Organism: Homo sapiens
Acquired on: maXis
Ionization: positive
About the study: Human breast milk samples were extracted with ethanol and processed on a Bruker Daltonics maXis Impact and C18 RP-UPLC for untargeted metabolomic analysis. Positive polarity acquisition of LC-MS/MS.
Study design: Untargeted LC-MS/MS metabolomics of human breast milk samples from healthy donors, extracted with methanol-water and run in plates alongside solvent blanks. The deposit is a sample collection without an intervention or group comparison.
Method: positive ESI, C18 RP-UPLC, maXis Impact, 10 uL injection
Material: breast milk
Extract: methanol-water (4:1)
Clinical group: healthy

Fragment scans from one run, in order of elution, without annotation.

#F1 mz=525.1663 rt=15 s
174.046|16, 183.050|21, 184.074|100, 245.054|20, 255.071|17, 263.060|22, 264.074|26, 305.073|36, 345.103|16, 354.109|21

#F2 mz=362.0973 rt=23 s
127.038|27, 145.050|36, 182.034|72, 191.040|100, 200.043|37, 201.008|40, 219.021|34, 237.030|25, 261.027|64, 279.040|68

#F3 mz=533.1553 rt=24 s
182.034|18, 191.039|35, 200.044|24, 263.060|31, 272.066|41, 281.071|21, 321.049|14, 344.088|13, 353.090|45, 362.097|100

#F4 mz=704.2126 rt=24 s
145.050|6, 163.061|15, 272.066|3, 281.070|2, 325.113|6, 353.092|4, 362.097|33, 363.101|4, 365.106|100, 366.109|6

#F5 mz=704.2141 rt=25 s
145.049|5, 163.060|16, 272.064|3, 281.071|2, 325.113|6, 353.091|6, 362.097|33, 365.106|100, 366.110|7

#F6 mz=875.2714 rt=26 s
353.095|5, 362.097|100, 363.099|8, 364.094|3, 533.155|13, 533.657|6

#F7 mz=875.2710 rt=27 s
353.092|4, 362.096|100, 363.099|9, 364.091|2, 533.153|11, 533.659|4

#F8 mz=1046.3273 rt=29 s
163.060|5, 325.116|6, 343.123|5, 362.097|100, 363.100|7, 364.099|3, 365.105|17, 533.155|42, 533.656|19, 534.153|5

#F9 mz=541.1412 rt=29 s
198.966|12, 271.050|13, 276.999|100, 278.005|13, 289.001|15, 295.012|15, 337.022|18, 361.074|13, 379.036|30, 397.044|32

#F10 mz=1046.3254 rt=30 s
163.062|4, 325.116|6, 343.123|7, 362.097|100, 363.098|8, 364.095|3, 365.106|16, 533.154|40, 533.655|15, 534.158|5

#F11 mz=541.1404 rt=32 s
97.027|18, 198.968|21, 277.002|100, 279.001|16, 295.008|27, 337.018|16, 352.070|16, 365.098|19, 379.031|29, 397.041|46

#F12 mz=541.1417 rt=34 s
145.051|18, 216.981|17, 277.000|100, 278.007|19, 295.013|44, 301.003|15, 307.007|14, 365.106|17, 379.036|24, 397.045|33

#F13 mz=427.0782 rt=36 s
168.065|8, 170.998|30, 185.020|8, 189.009|15, 201.009|12, 237.029|19, 261.030|50, 279.039|100, 280.043|13, 297.063|11

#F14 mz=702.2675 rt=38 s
127.040|5, 145.050|14, 163.060|39, 272.066|11, 281.069|8, 325.113|11, 353.093|17, 362.097|100, 363.104|6, 365.107|13

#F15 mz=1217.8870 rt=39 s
325.123|7, 360.149|7, 362.097|100, 363.104|14, 365.109|14, 533.157|60, 533.659|23, 534.152|20, 704.203|13, 876.288|11

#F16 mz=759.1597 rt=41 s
261.030|27, 279.042|39, 303.033|12, 321.053|43, 417.045|36, 435.053|26, 437.066|16, 483.097|100, 603.144|52, 604.158|19

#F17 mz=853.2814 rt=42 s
126.056|9, 168.063|11, 186.076|8, 204.087|22, 365.109|21, 366.134|13, 435.123|6, 511.166|100, 512.167|31, 513.169|12

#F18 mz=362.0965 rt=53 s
97.030|44, 145.050|59, 158.994|48, 163.074|44, 191.038|65, 219.018|48, 237.031|53, 261.026|86, 279.038|100, 305.088|47

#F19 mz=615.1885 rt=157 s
145.031|6, 279.026|6, 301.074|16, 336.048|5, 337.104|100, 338.110|28, 339.107|6, 362.012|5, 407.042|5, 434.270|5

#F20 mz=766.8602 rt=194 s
102.056|27, 183.147|41, 211.143|32, 242.202|22, 331.177|34, 398.251|20, 448.228|24, 482.235|32, 512.297|100, 575.934|43

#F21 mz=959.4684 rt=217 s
171.112|6, 183.151|14, 189.122|17, 190.123|5, 211.146|28, 286.176|100, 287.176|17, 385.240|7, 858.411|7, 858.905|10

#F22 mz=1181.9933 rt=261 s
157.137|30, 185.128|76, 211.141|28, 280.170|29, 298.214|100, 785.439|29, 862.492|33, 988.564|36, 1143.646|66, 1144.643|50

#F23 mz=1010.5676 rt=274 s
143.118|72, 169.136|89, 197.128|87, 205.118|90, 280.166|84, 298.178|71, 325.188|97, 396.223|100, 509.307|73, 572.831|76

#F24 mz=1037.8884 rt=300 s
183.148|43, 197.128|20, 198.127|28, 211.143|53, 226.120|100, 323.171|35, 436.252|30, 507.222|28, 598.299|26, 624.363|25

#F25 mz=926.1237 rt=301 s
115.085|24, 183.148|27, 211.143|52, 226.121|100, 261.118|31, 323.171|26, 349.188|21, 354.176|24, 598.295|23, 699.343|24

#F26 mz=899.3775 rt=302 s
183.150|46, 197.128|27, 198.122|32, 211.143|64, 226.118|100, 226.154|27, 323.172|22, 598.299|21, 624.368|20, 697.364|19

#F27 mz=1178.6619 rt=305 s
183.147|25, 211.143|27, 226.118|100, 305.160|17, 323.175|25, 327.165|20, 341.183|62, 436.255|43, 624.367|20, 1059.618|24

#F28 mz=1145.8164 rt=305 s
169.097|23, 183.148|59, 197.128|28, 211.145|48, 226.119|100, 323.171|34, 410.247|35, 436.252|55, 453.238|34, 624.370|26

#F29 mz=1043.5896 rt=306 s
183.150|51, 197.127|22, 211.144|52, 226.120|100, 227.123|21, 323.168|27, 436.258|20, 470.248|22, 473.242|31, 598.305|25

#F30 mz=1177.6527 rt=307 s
211.148|17, 212.143|19, 226.119|100, 323.172|44, 327.169|24, 339.207|20, 341.181|35, 354.179|21, 598.298|26, 1060.619|19

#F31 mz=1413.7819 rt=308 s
183.148|22, 211.144|18, 226.118|100, 227.124|17, 309.181|20, 341.181|44, 1245.669|18, 1406.631|17, 1408.894|16, 1410.489|15

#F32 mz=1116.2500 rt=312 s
183.145|25, 211.144|33, 226.118|100, 268.127|25, 286.141|24, 323.167|41, 399.221|28, 436.257|44, 452.280|23, 625.380|27

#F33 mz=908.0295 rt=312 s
110.070|35, 169.135|30, 183.149|34, 198.124|38, 211.144|66, 226.118|100, 245.127|25, 339.202|29, 436.251|25, 507.217|30

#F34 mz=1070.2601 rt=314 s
183.149|39, 198.125|21, 211.146|36, 226.119|100, 226.154|22, 323.170|36, 354.183|24, 436.255|32, 624.374|20, 640.376|23

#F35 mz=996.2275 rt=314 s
183.149|49, 211.144|48, 226.119|100, 268.128|43, 286.140|53, 323.173|41, 354.177|44, 381.214|41, 436.259|43, 624.371|33

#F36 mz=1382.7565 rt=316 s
226.116|75, 244.169|35, 268.164|56, 367.236|34, 410.246|43, 453.249|33, 578.298|42, 584.806|34, 1363.723|100, 1364.725|48

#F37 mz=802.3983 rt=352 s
220.038|36, 221.038|6, 250.048|7, 268.055|6, 337.275|100, 338.278|18, 339.283|8, 466.129|8, 556.307|7, 766.358|5

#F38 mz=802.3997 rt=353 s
220.036|21, 221.040|5, 250.045|5, 268.057|6, 337.274|100, 338.276|18, 339.282|4, 448.117|7, 556.302|13, 557.302|7

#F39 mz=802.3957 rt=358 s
140.068|16, 152.070|22, 170.082|16, 220.035|14, 337.273|100, 338.274|24, 538.294|20, 556.303|93, 557.305|22, 586.308|21

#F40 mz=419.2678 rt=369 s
211.096|16, 229.110|20, 230.112|7, 247.120|84, 248.126|17, 265.132|100, 266.139|10, 267.134|5, 283.143|7, 401.254|5

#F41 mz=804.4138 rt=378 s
140.069|12, 152.073|14, 188.104|9, 339.289|90, 340.292|28, 540.305|11, 558.319|100, 559.318|17, 588.332|16, 606.341|9

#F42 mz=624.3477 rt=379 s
289.944|3, 337.270|7, 351.961|3, 393.970|3, 413.978|4, 475.991|3, 477.991|6, 540.004|12, 558.017|4, 622.027|100

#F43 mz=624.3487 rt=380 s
337.274|6, 393.970|3, 413.974|2, 415.972|3, 455.985|4, 477.988|5, 540.004|15, 541.005|2, 558.014|3, 622.030|100

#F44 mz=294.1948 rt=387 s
131.001|23, 149.012|34, 167.023|49, 185.035|8, 223.052|29, 239.132|27, 257.144|24, 257.212|9, 275.153|100, 276.156|9

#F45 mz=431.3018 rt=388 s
131.002|40, 149.011|39, 167.024|57, 203.113|42, 223.049|91, 275.154|100, 293.163|48, 294.192|42, 331.178|50, 349.190|88

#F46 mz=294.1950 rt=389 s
112.027|14, 131.002|22, 149.014|20, 167.021|93, 223.045|37, 239.133|29, 257.141|40, 257.210|21, 275.152|100, 276.160|19

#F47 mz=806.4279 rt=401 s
152.071|19, 341.306|100, 342.308|25, 350.142|10, 482.330|11, 542.325|15, 543.311|10, 560.330|57, 561.343|32, 590.347|19

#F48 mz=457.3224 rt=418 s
239.132|10, 257.143|19, 275.154|100, 276.158|10, 277.185|4, 293.165|40, 294.164|6, 311.175|5

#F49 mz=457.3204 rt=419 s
239.133|11, 257.141|16, 275.155|100, 276.155|9, 277.159|3, 277.186|4, 293.163|39, 294.167|6, 353.202|4

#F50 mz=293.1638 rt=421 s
84.959|4, 133.055|4, 179.057|8, 199.042|4, 233.193|4, 239.131|28, 257.142|39, 275.155|100, 276.155|8, 293.163|30

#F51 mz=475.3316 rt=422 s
239.127|9, 257.141|14, 258.144|5, 275.152|100, 276.157|14, 293.130|5, 293.165|32, 294.170|11, 311.170|11, 319.004|5

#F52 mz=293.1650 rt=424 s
188.101|3, 212.958|3, 224.156|4, 239.131|18, 250.111|4, 257.142|31, 258.149|5, 275.154|100, 276.159|9, 293.164|44

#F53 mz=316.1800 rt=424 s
105.034|20, 109.102|8, 149.061|45, 165.013|8, 239.131|24, 257.144|20, 275.154|100, 276.157|21, 293.165|42, 294.167|15

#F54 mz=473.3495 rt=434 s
112.028|28, 167.022|37, 217.128|48, 223.050|87, 267.162|30, 285.175|27, 303.184|100, 322.227|41, 359.211|55, 377.221|52

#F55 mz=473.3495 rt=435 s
167.024|28, 217.129|26, 223.052|73, 285.177|31, 303.185|100, 304.189|22, 322.226|40, 359.214|34, 377.223|38, 473.348|21

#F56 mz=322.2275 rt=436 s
131.002|34, 132.005|15, 149.012|28, 167.023|61, 223.053|23, 229.215|14, 267.161|19, 285.173|21, 303.184|100, 304.184|18

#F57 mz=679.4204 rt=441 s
285.174|32, 303.185|100, 304.189|23, 321.195|13, 341.199|23, 359.210|51, 375.246|20, 377.214|17, 433.250|12, 569.408|16

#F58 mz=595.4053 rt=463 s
303.185|2, 317.179|69, 318.182|19, 319.177|4, 335.191|100, 336.191|17, 337.185|3

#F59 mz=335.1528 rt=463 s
140.986|15, 143.001|13, 161.011|11, 167.024|11, 170.995|13, 178.979|12, 189.003|36, 283.115|10, 317.179|100, 318.180|20

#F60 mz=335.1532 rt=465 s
124.994|13, 140.984|29, 146.996|16, 154.964|14, 157.021|13, 165.015|13, 167.000|16, 168.006|13, 176.994|14, 317.179|100

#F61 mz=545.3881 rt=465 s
140.070|3, 167.027|3, 229.070|3, 301.208|3, 317.180|67, 318.185|14, 334.186|2, 335.190|100, 336.193|19, 353.201|4

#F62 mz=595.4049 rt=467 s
238.996|3, 317.180|92, 318.182|22, 319.182|4, 335.191|100, 336.193|19, 337.208|3, 353.198|3, 380.182|3, 411.314|3

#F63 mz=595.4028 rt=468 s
303.200|4, 317.178|59, 318.188|11, 319.210|3, 320.220|3, 335.190|100, 336.195|19, 337.197|7, 339.282|3, 365.100|3

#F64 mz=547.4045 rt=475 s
293.181|22, 294.182|4, 311.191|100, 312.194|17, 313.188|3, 313.219|3, 329.201|85, 330.205|18, 331.204|3, 331.232|4

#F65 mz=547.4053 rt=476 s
253.018|3, 293.179|39, 294.183|8, 311.191|100, 312.192|20, 313.203|3, 329.199|89, 330.204|16, 355.234|3, 528.489|3

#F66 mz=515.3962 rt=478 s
167.025|26, 223.049|59, 231.144|40, 240.150|24, 313.209|36, 331.221|100, 350.261|56, 350.763|43, 387.241|79, 405.254|37

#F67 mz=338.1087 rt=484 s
151.005|44, 156.982|46, 157.016|76, 169.013|38, 170.993|45, 174.989|100, 176.984|40, 185.011|66, 189.006|92, 319.201|81

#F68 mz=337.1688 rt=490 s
131.000|40, 140.985|39, 157.015|48, 167.009|38, 170.996|46, 174.991|100, 185.013|45, 189.007|69, 199.025|39, 319.192|49

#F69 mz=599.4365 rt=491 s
319.195|30, 320.200|5, 337.207|100, 338.211|14, 339.203|3, 355.217|18, 356.220|4

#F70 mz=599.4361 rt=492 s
319.197|27, 320.198|5, 321.226|3, 337.206|100, 338.209|15, 339.212|6, 355.218|18, 356.218|6

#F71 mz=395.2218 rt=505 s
148.963|34, 158.996|29, 162.988|23, 170.998|28, 173.012|30, 174.990|100, 177.007|35, 189.008|87, 191.004|26, 203.021|30

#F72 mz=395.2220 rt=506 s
116.971|23, 130.998|32, 148.960|28, 157.018|23, 170.996|27, 172.990|24, 174.990|100, 176.987|42, 189.009|43, 203.021|23

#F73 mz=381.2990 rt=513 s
131.000|33, 153.022|40, 167.039|31, 170.995|39, 174.991|51, 185.012|86, 187.007|29, 189.007|100, 191.002|46, 203.023|43

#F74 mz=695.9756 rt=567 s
87.047|100, 175.117|40, 242.901|50, 262.092|42, 417.243|96, 475.287|61, 533.326|43, 591.377|49, 649.408|62, 675.461|52

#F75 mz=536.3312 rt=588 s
253.043|78, 254.049|10, 271.061|12, 282.284|29, 283.294|22, 299.301|14, 309.106|100, 365.169|79, 366.171|22, 421.232|9

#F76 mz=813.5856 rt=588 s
117.091|12, 157.128|17, 175.135|17, 184.074|100, 389.257|25, 447.295|15, 563.378|10, 621.417|11, 679.458|15, 737.507|14

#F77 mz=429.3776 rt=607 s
135.084|11, 149.139|11, 163.080|15, 165.092|100, 167.072|11, 175.113|14, 177.091|24, 187.110|14, 205.125|29, 429.372|11

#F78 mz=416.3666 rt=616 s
123.079|7, 135.080|7, 150.068|34, 151.075|100, 152.081|23, 164.085|15, 177.094|9, 191.107|45, 205.121|9, 416.363|34
